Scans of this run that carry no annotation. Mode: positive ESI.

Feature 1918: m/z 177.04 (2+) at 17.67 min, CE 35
dominant (over 40%):
144.85
intermediate (10 to 40%):
162.74
minor (up to 10%):
107.84 130.89 149.05

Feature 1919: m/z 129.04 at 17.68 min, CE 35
dominant (over 40%):
86.75 110.85
intermediate (10 to 40%):
73.99 82.98 96.81 109.01 114.87 126.92
minor (up to 10%):
68.83 87.83 94.89 100.95 104.88 110.15 111.89

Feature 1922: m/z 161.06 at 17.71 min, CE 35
dominant (over 40%):
128.90 146.91

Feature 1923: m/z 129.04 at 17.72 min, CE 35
dominant (over 40%):
86.77
intermediate (10 to 40%):
82.92 96.84 110.87 126.97
minor (up to 10%):
100.93 104.76 108.87 114.91

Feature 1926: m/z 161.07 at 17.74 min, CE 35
dominant (over 40%):
128.87 146.85

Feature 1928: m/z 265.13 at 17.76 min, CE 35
dominant (over 40%):
204.90
intermediate (10 to 40%):
134.93 204.23 218.97 222.26 222.98 233.04 237.00 246.31 247.12 250.23 250.88
minor (up to 10%):
122.00 130.94 133.09 138.68 144.95 149.02 159.02 191.06 195.22 207.01 220.18 221.39 223.96 232.36 242.60 247.91

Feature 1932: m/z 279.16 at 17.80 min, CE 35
dominant (over 40%):
148.88 204.97
intermediate (10 to 40%):
204.28
minor (up to 10%):
219.09 223.04 236.06 236.94 261.23

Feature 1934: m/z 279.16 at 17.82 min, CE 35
dominant (over 40%):
148.89 204.81
minor (up to 10%):
218.96 236.95 261.11

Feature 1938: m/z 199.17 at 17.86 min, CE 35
dominant (over 40%):
110.91 181.03
intermediate (10 to 40%):
138.79 156.95 163.15 167.00 170.94 178.95
minor (up to 10%):
68.92 152.98 180.15 196.94

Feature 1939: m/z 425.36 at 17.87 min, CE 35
dominant (over 40%):
155.00 281.06 288.95
intermediate (10 to 40%):
127.05 280.12 340.93 356.95 364.61 365.43 379.17 382.93 397.08 407.34
minor (up to 10%):
299.11 324.39 343.30 358.14 366.43 369.57 378.23 380.17 381.40 382.33 389.35 392.84 393.70 396.09 417.18

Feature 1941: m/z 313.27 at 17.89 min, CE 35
dominant (over 40%):
204.83 253.05 257.27 267.08 281.21 295.32 299.12
intermediate (10 to 40%):
94.87 108.96 110.93 122.90 148.89 225.01 238.51 239.26 244.93 254.12 263.24 269.14 270.41 271.24 277.31 280.43 283.21 284.88 294.54 296.27 313.08

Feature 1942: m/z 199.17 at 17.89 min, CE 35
dominant (over 40%):
111.01 181.05
intermediate (10 to 40%):
138.89 156.95 162.99 166.96 179.06
minor (up to 10%):
68.89 82.90 84.73 96.92 152.93 170.94 180.01 182.01 196.98

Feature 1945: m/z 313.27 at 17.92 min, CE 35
dominant (over 40%):
204.84 253.06 257.12 267.14 281.18 294.38 295.15 299.21
intermediate (10 to 40%):
94.89 97.01 108.94 122.99 148.86 238.44 239.12 244.83 258.08 263.28 266.11 270.05 271.01 284.93 296.31 298.37 312.96
minor (up to 10%):
111.03 136.96 277.22

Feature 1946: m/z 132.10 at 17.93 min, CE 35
dominant (over 40%):
85.97
intermediate (10 to 40%):
59.91 72.89 100.77 104.88
minor (up to 10%):
73.91 84.91 88.95 90.91 113.92 114.98 118.91

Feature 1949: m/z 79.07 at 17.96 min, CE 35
dominant (over 40%):
78.89

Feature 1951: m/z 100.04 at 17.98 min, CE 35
dominant (over 40%):
70.79 82.88 99.80
intermediate (10 to 40%):
57.65 71.76 80.84 81.85 85.02
minor (up to 10%):
54.80 55.77 66.75

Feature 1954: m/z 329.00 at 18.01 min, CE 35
dominant (over 40%):
250.93 252.97 311.22
intermediate (10 to 40%):
98.85 174.87 176.92 252.06 269.03 283.15 286.75 312.18
minor (up to 10%):
229.08 285.81 297.05 310.32

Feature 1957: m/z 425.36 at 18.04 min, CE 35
dominant (over 40%):
154.99 280.97 289.02
intermediate (10 to 40%):
356.89 365.17 379.06 382.96 393.26 406.47 407.27
minor (up to 10%):
126.92 295.42 299.26 335.16 347.60 354.50 357.89 378.14 380.14 381.58 388.99 395.98 396.72 400.94 408.39 410.52 416.02 425.18

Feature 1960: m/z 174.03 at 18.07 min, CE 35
dominant (over 40%):
128.91 129.91 130.90 144.93 154.94 155.99 157.00
intermediate (10 to 40%):
84.85 99.04 99.95 112.94 113.95 117.00 126.87 131.90 132.97 140.86 142.01 146.28 146.92 158.76
minor (up to 10%):
87.85 105.08 118.99 124.01 138.38 139.87 152.35

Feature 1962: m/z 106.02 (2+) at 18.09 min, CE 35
dominant (over 40%):
59.76 87.88
intermediate (10 to 40%):
79.05 88.88 95.92 105.79
minor (up to 10%):
77.00

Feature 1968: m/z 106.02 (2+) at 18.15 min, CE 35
dominant (over 40%):
59.70 76.98 78.91 87.01 88.01
intermediate (10 to 40%):
62.85 64.94 95.86

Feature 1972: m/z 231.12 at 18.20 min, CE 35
dominant (over 40%):
170.92 213.02
intermediate (10 to 40%):
161.06 169.99 174.96 185.04 188.92 199.14 203.06 212.14 214.17
minor (up to 10%):
128.90 132.95 147.02 157.09 158.98 186.04 186.96 187.86 198.44 202.24 204.06 216.66 231.14

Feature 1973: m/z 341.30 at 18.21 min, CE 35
dominant (over 40%):
268.12 272.99 281.14 283.32 284.61 285.31 295.12 299.14 323.16 326.79
intermediate (10 to 40%):
108.96 123.06 133.00 145.07 177.11 254.46 255.13 266.72 269.28 297.31 298.45 305.39 308.36 309.08 322.30 324.25 325.27 341.05

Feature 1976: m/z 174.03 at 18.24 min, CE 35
dominant (over 40%):
129.90 140.96 154.91 155.97 157.00
intermediate (10 to 40%):
98.82 99.91 112.90 114.87 119.10 126.94 127.95 129.03 130.90 132.00 132.93 141.81 144.87 146.94
minor (up to 10%):
84.82 95.03 113.94 142.92 145.99 158.03 158.84 159.69 174.00

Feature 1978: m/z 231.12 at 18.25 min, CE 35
dominant (over 40%):
170.84 199.08 213.07
intermediate (10 to 40%):
169.97 175.01 185.04 187.03 189.01 203.03 212.16 216.96
minor (up to 10%):
84.86 128.94 143.11 161.01 162.96 168.98 173.07 186.05 188.03 198.05 214.15 216.09 231.07

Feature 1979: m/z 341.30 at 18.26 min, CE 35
dominant (over 40%):
281.05 299.04 323.21
intermediate (10 to 40%):
109.07 111.04 122.99 176.96 239.20 265.27 266.18 267.24 268.17 272.96 280.04 283.27 285.30 295.21 297.22 309.08 312.38 313.01 322.46 324.12 332.57
minor (up to 10%):
253.27 255.01 291.28 325.11

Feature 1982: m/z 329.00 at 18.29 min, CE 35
dominant (over 40%):
250.97 252.97 311.19
intermediate (10 to 40%):
98.87 174.91 176.88 252.14 269.05 283.20
minor (up to 10%):
228.99 261.02 287.03 310.54

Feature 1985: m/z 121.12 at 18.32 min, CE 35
dominant (over 40%):
60.80 78.69 102.91

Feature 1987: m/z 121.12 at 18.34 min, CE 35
dominant (over 40%):
60.84 78.70 102.90

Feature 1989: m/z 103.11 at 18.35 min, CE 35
dominant (over 40%):
60.90
intermediate (10 to 40%):
58.85 59.98
minor (up to 10%):
70.80 73.86 85.10 102.93

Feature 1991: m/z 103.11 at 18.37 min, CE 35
dominant (over 40%):
60.74
minor (up to 10%):
59.00 70.91 84.83

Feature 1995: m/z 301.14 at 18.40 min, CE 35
dominant (over 40%):
245.14 255.02 283.13
intermediate (10 to 40%):
240.96 244.48 259.20 269.18 272.86 282.40
minor (up to 10%):
170.92 174.83 201.00 232.98 240.09 243.13 246.14 256.12 258.45 265.13 268.39 281.07 284.15 286.34 287.04 298.83

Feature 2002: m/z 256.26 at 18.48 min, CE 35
dominant (over 40%):
214.98 237.14 238.17 239.14
intermediate (10 to 40%):
83.97 94.92 96.94 194.85 196.92 199.05 213.02 214.17 219.21 223.11 225.10 242.94
minor (up to 10%):
82.93 87.85 102.07 120.76 149.09 161.06 170.98 173.02 181.13 196.02 209.09 220.22

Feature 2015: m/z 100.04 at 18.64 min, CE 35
dominant (over 40%):
57.87 70.88 80.80 83.00
intermediate (10 to 40%):
66.89 71.78 100.12
minor (up to 10%):
58.92 72.83 81.84

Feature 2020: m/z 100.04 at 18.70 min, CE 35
dominant (over 40%):
70.87 71.94 80.85 82.90
intermediate (10 to 40%):
54.82 57.75 68.73 72.86 99.97
minor (up to 10%):
56.82 58.76 67.97 82.13

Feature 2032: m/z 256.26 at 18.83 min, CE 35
dominant (over 40%):
237.16 238.15 239.17
intermediate (10 to 40%):
83.95 194.97 197.03 212.97 214.08 215.00 219.17 223.15
minor (up to 10%):
87.89 94.97 96.84 134.94 149.09 154.98 160.98 170.96 173.09 184.98 195.85 198.83 209.07 211.06 212.31 224.95 242.84

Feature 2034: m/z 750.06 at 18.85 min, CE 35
dominant (over 40%):
491.89 547.45 587.54 597.01 631.95 658.64 680.12 681.09 683.12 691.10 702.89 717.12 717.92 726.68 730.66
intermediate (10 to 40%):
411.11 426.25 465.44 467.24 544.89 550.39 581.10 637.57 643.73 665.17 703.78 713.76 721.29

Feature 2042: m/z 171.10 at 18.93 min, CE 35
dominant (over 40%):
153.06
intermediate (10 to 40%):
88.95 110.93 124.94 134.89 138.99 152.40
minor (up to 10%):
68.82 71.90 82.84 128.91 143.04 153.98

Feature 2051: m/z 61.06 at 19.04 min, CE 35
dominant (over 40%):
60.94

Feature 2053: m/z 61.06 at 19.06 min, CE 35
dominant (over 40%):
60.71

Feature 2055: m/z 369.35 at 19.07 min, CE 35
dominant (over 40%):
134.93 147.06 148.90 160.93 175.13 189.14 203.18 215.12 233.21 243.24 257.27 259.27 273.25 287.40 350.89
intermediate (10 to 40%):
120.99 163.16 205.04 217.15 219.16 229.17 271.29 299.12 301.30 309.10 313.48 323.01 326.92

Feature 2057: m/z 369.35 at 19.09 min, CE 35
dominant (over 40%):
134.99 146.99 149.01 161.02 175.01 189.09 203.20 215.08 233.25 243.18 257.11 259.24 273.33 301.10
intermediate (10 to 40%):
201.10 205.07 217.16 219.11 229.12 247.23 285.29 287.30 308.96 313.27 323.29 326.96 350.41 351.24

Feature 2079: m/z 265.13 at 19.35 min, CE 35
dominant (over 40%):
134.92 204.94 219.04 222.76 236.93 247.16
intermediate (10 to 40%):
121.91 130.96 149.05 181.03 209.00 218.33 221.27 229.24 232.24 232.95 238.08 246.23 248.14 249.85 250.92
minor (up to 10%):
90.95 133.06 136.00 144.96 150.99 179.07 205.98

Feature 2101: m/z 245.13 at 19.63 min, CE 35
dominant (over 40%):
171.08 184.94 198.98 202.96 213.03 226.17 227.12
intermediate (10 to 40%):
159.15 161.02 175.08 176.94 186.94 188.92 201.01 201.86 209.30 217.06 228.09 245.09
minor (up to 10%):
107.00 128.86 146.96 156.90 172.97 176.22 212.02 215.07 230.99

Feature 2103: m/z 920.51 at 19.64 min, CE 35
dominant (over 40%):
393.52 412.11 791.76 806.52 824.85 853.30 873.22 874.68 876.57 889.89 900.57
intermediate (10 to 40%):
529.40 615.01 636.55 700.91 715.24 754.86 765.08 774.75 789.16 804.87 853.99 873.89 884.09 885.31 910.20 912.70 918.46

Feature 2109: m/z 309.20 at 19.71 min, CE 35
dominant (over 40%):
221.05 291.21
intermediate (10 to 40%):
206.94 235.24 237.20 240.98 248.10 249.03 253.09 263.06 266.99 273.13 277.20 290.47
minor (up to 10%):
110.80 116.94 151.00 179.02 199.04 225.08 246.81 251.03 262.23 265.08 276.36 281.02 292.27 294.86

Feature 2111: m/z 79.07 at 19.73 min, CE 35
dominant (over 40%):
78.95

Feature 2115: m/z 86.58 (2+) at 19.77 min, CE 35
dominant (over 40%):
54.82 68.95 86.88
intermediate (10 to 40%):
57.86

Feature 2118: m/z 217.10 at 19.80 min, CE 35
dominant (over 40%):
185.04 199.07
intermediate (10 to 40%):
142.89 147.05 156.98 160.94 171.04 173.00 174.92 184.44 188.99 198.42
minor (up to 10%):
80.80 110.86 128.99 131.02 133.05 149.09 155.04 156.03 173.93 199.98 203.04

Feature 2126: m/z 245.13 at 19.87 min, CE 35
dominant (over 40%):
170.94 185.03 198.96 203.11 213.06 227.17
intermediate (10 to 40%):
128.90 146.95 161.08 175.01 177.02 184.09 187.05 189.09 201.00 202.24 209.18 212.44 217.14 226.18 228.05 244.93
minor (up to 10%):
149.12 157.16 159.07 186.09 214.96 231.00

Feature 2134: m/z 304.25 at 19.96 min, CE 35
dominant (over 40%):
243.15 245.07 273.12 287.15
intermediate (10 to 40%):
174.86 189.05 199.04 212.24 213.21 247.16 257.20 259.01 261.17 262.15 262.83 271.10 285.17 286.15
minor (up to 10%):
158.86 173.10 201.28 215.02 221.07 231.25 235.05 236.91 258.09 260.21

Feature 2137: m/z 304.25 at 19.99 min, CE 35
dominant (over 40%):
245.07 259.27 273.22 285.13 287.00
intermediate (10 to 40%):
174.97 199.00 212.18 213.17 223.20 237.00 243.08 244.01 246.18 247.13 257.05 260.89 261.89 262.83 268.93 271.14 272.15 286.25
minor (up to 10%):
193.08 258.16 267.05 270.21 277.02

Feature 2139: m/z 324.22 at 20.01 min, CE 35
dominant (over 40%):
279.10 281.14 305.22 307.29
intermediate (10 to 40%):
193.11 205.10 207.23 209.02 210.87 220.87 227.32 251.14 256.79 263.07 263.99 265.02 267.13 277.11 283.13 287.18 291.21 292.09 293.11 295.13 297.04 306.32
minor (up to 10%):
234.41 277.96

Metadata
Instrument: Thermo LTQ XL
Sample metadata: run type: pooled QC; material: Blood (plasma); chromatography: Reversed phase; Agilent Pursuit 5 C18 (150 x 2.1mm, 5um)
Project: Development of Novel Pancreatic Cancer Diagnostic Biomarkers via Lipidomic Profiling - Untargeted metabolomics in mice plasma
Repository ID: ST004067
